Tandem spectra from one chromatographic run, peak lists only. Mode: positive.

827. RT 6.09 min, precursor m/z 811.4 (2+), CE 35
<peaks>
736.6,100
680.1,64
666.1,20
722.6,19
1164.5,17
737.4,16
788.1,15
1165.5,14
681.0,10
1221.4,10
1222.5,8
1065.4,8
727.7,6
793.0,6
1166.4,6
1066.4,6
794.0,5
666.9,5
994.4,5
788.9,4
308.2,4
723.5,3
1223.5,3
728.5,3
995.4,3
671.1,2
456.2,2
1067.4,2
</peaks>

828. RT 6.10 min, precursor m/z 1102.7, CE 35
<peaks>
666.2,100
665.2,59
1084.4,42
1044.3,22
648.3,21
486.3,18
647.2,17
608.2,17
485.4,15
893.4,11
487.3,8
607.3,7
504.2,7
339.1,7
632.4,5
372.3,5
892.2,4
1044.9,4
835.4,4
989.6,4
876.4,3
515.4,3
874.2,3
971.0,3
536.2,3
392.2,3
834.7,3
340.2,3
514.6,3
745.4,3
358.2,3
1074.5,2
505.2,2
391.3,2
746.4,2
</peaks>

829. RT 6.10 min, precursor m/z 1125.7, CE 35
<peaks>
1067.5,100
1066.6,42
1107.6,28
1106.6,10
996.5,10
1068.6,8
995.6,5
1039.6,5
1065.6,4
1097.7,4
865.5,3
864.5,3
1038.7,3
1096.8,2
1108.6,2
950.5,2
</peaks>

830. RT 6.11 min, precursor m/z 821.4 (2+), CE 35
<peaks>
677.0,100
682.3,93
1226.5,83
804.0,78
1169.3,66
1246.5,66
1247.6,58
668.3,49
1133.3,48
1227.6,47
733.6,44
669.0,35
724.7,35
478.3,34
583.4,31
1170.2,31
396.2,29
701.8,28
1070.2,27
799.0,27
726.5,27
795.9,27
690.8,24
648.2,24
799.7,23
1059.4,23
780.3,23
739.2,22
725.4,22
673.5,22
421.2,20
770.8,19
683.3,19
693.6,19
702.5,19
681.4,18
</peaks>

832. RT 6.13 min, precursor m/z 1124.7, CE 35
<peaks>
1066.5,100
1065.5,46
1106.6,27
1105.5,10
995.5,8
1067.5,7
1038.6,7
994.5,4
1096.6,4
864.4,4
863.3,3
1037.6,2
899.6,2
</peaks>

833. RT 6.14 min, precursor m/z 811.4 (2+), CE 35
<peaks>
736.6,100
680.0,69
666.1,22
1164.5,18
722.6,16
737.4,15
1165.5,15
1065.4,9
787.8,9
1221.5,9
788.4,9
1222.5,8
680.9,8
793.1,7
1066.4,6
728.1,6
994.4,5
1166.5,5
793.8,4
666.9,4
308.2,3
995.4,3
723.4,3
727.4,3
538.2,2
1223.5,2
789.0,2
</peaks>

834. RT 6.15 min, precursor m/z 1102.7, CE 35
<peaks>
666.2,100
665.2,70
1084.4,47
1044.2,35
648.3,20
647.3,20
486.3,18
485.5,17
971.3,11
608.3,11
487.3,9
607.6,8
339.0,8
989.6,7
437.7,7
391.4,7
988.9,6
638.3,5
892.6,5
340.2,5
599.4,5
893.4,5
633.4,4
505.3,4
834.5,4
519.5,4
746.4,3
1074.6,3
392.4,3
536.1,3
372.2,3
779.3,3
374.8,2
504.4,2
598.1,2
458.3,2
</peaks>

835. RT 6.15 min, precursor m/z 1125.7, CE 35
<peaks>
1067.6,100
1107.6,32
1066.8,16
996.5,8
1068.6,7
1039.6,6
1097.5,5
865.5,4
995.7,3
1108.6,3
1065.9,3
900.5,2
864.5,2
</peaks>

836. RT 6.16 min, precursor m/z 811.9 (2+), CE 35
<peaks>
680.5,100
737.5,97
736.7,54
723.2,28
1166.5,25
667.0,20
788.9,19
681.6,18
1222.5,14
1165.4,14
666.2,13
1067.4,11
794.0,10
1065.7,9
671.7,9
1223.5,9
308.3,7
1066.5,6
724.0,5
714.4,5
789.9,5
728.4,5
996.3,4
672.6,4
539.4,4
738.4,4
1164.4,4
795.0,4
1221.4,4
683.4,3
1138.5,3
1224.5,3
995.0,3
628.2,3
1167.7,3
1137.6,3
</peaks>

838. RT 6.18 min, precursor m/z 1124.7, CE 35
<peaks>
1066.5,100
1067.6,41
1106.7,20
1107.7,7
795.6,7
925.4,5
883.4,4
1097.4,4
1023.4,3
864.8,2
674.2,2
</peaks>

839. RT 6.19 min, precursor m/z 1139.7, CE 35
<peaks>
1081.5,100
1121.6,31
1082.4,18
1053.4,7
1122.5,5
1010.6,5
879.3,2
1111.6,2
</peaks>

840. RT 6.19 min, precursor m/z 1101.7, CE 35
<peaks>
665.3,100
1083.5,29
486.3,21
647.2,21
485.3,19
1043.2,17
607.4,9
598.7,8
892.4,8
504.2,7
339.2,6
391.3,5
988.2,5
970.3,5
859.5,4
514.3,4
606.8,4
579.0,4
891.5,4
536.1,3
372.3,3
616.4,2
1043.9,2
833.5,2
</peaks>

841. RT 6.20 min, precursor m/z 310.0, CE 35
<peaks>
282.1,100
246.1,55
267.9,44
291.1,25
244.1,23
204.1,22
292.2,12
245.2,11
247.0,10
202.0,9
208.1,5
177.1,5
209.2,4
240.1,3
175.2,3
225.0,3
210.1,2
211.1,2
273.1,2
</peaks>

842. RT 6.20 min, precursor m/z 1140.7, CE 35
<peaks>
1082.5,100
1122.5,35
1083.7,12
1054.5,5
1112.7,5
1123.4,4
1011.7,4
879.1,3
760.4,2
1011.1,2
915.5,2
</peaks>

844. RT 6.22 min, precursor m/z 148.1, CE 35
<peaks>
130.1,100
102.1,21
</peaks>

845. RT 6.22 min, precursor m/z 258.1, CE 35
<peaks>
104.2,100
</peaks>

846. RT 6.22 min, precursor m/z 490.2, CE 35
<peaks>
148.1,100
</peaks>

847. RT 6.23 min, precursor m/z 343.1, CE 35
<peaks>
325.0,100
297.2,5
315.1,5
334.7,4
181.2,4
328.1,3
301.2,3
270.8,3
295.2,3
316.2,2
326.0,2
163.2,2
</peaks>

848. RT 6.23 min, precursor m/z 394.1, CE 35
<peaks>
247.2,100
148.1,26
173.1,7
130.1,3
296.1,3
259.6,2
</peaks>

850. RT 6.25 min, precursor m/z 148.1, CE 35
<peaks>
130.0,100
102.1,19
</peaks>

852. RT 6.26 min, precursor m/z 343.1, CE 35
<peaks>
325.0,100
326.2,21
324.0,16
297.1,13
253.1,11
275.6,10
163.1,9
299.3,8
127.3,7
180.9,5
224.0,4
308.0,4
269.2,3
172.5,3
327.9,3
270.9,3
258.2,3
283.0,3
197.2,3
240.9,2
300.8,2
</peaks>

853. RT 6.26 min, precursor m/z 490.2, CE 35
<peaks>
148.2,100
386.9,4
471.1,4
343.0,3
472.2,2
</peaks>

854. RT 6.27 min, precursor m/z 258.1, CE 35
<peaks>
104.2,100
</peaks>

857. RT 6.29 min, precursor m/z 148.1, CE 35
<peaks>
130.0,100
102.2,19
</peaks>

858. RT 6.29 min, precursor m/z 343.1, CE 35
<peaks>
325.0,100
326.0,82
289.7,30
288.7,28
181.0,15
258.3,14
308.1,11
324.3,11
323.5,9
163.0,9
272.1,8
333.8,6
315.5,6
306.8,6
271.2,5
203.4,5
130.2,5
145.1,4
149.1,4
320.1,3
148.3,3
146.3,3
274.2,3
</peaks>

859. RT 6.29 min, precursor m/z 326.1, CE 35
<peaks>
269.2,100
290.1,70
289.3,31
282.0,30
272.0,27
268.2,22
254.0,16
260.0,10
308.1,10
270.1,10
145.0,9
163.7,8
128.1,6
127.2,6
162.9,5
213.1,4
146.1,4
259.2,4
218.1,3
236.2,3
224.2,3
241.9,3
248.1,2
</peaks>

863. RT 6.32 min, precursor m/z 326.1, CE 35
<peaks>
269.1,100
290.0,88
272.1,33
268.2,32
282.1,31
289.4,19
127.2,14
270.3,11
260.0,10
254.2,10
288.5,10
307.9,8
236.2,7
271.5,7
128.1,7
258.9,7
163.0,7
164.0,6
145.1,5
253.4,5
211.9,4
146.1,4
247.9,4
230.1,3
218.0,3
223.8,3
213.2,2
193.9,2
</peaks>

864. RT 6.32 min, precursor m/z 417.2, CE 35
<peaks>
255.1,100
163.1,47
254.4,33
398.2,11
359.3,6
325.2,6
327.0,6
237.0,4
338.2,4
270.1,3
218.8,2
</peaks>

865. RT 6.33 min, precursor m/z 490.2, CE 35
<peaks>
148.2,100
</peaks>

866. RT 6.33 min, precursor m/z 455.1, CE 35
<peaks>
293.1,100
437.0,71
219.1,60
411.0,60
432.6,47
423.4,43
271.3,36
409.1,29
396.3,20
205.2,18
</peaks>

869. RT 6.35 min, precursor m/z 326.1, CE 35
<peaks>
269.2,100
268.2,21
282.1,16
288.9,12
289.9,10
270.2,9
272.0,6
271.0,5
253.8,4
236.1,3
163.0,2
288.0,2
</peaks>

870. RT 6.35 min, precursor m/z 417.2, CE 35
<peaks>
254.9,100
324.8,16
163.1,15
237.1,3
</peaks>

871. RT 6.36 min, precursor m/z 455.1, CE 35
<peaks>
293.1,100
437.2,46
324.8,19
381.6,17
391.5,17
254.1,10
</peaks>

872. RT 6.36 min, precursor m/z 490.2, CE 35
<peaks>
148.1,100
309.9,2
</peaks>

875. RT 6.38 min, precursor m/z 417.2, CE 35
<peaks>
254.9,100
163.1,20
324.6,11
325.2,3
</peaks>

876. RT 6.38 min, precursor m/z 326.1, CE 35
<peaks>
269.2,100
268.2,20
282.0,18
288.9,12
270.2,11
289.6,7
163.1,5
271.7,5
288.2,4
290.2,3
212.2,3
260.0,2
</peaks>

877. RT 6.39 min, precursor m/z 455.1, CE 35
<peaks>
437.1,100
270.3,41
395.7,31
293.1,29
296.1,17
263.4,14
</peaks>

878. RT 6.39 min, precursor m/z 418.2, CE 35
<peaks>
256.1,100
163.1,76
343.1,51
325.2,48
400.1,35
255.0,35
286.4,28
298.2,22
235.2,16
164.0,15
289.2,13
229.2,13
303.2,12
304.1,9
172.2,9
272.1,7
399.2,6
</peaks>

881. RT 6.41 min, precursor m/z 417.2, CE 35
<peaks>
255.0,100
163.1,28
254.4,18
324.8,10
145.2,5
219.0,3
</peaks>

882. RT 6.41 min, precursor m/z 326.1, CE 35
<peaks>
269.2,100
268.1,22
289.9,13
288.9,11
282.1,9
270.3,5
236.1,3
212.2,2
</peaks>

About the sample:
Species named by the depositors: Spinacia oleracea
Acquired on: LTQ-FT (Thermo Fisher Scientific)
Sample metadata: treatment: UV cut film; organism: Spinacia oleracea; tissue: leaf; cultivar: Nihon
Accession: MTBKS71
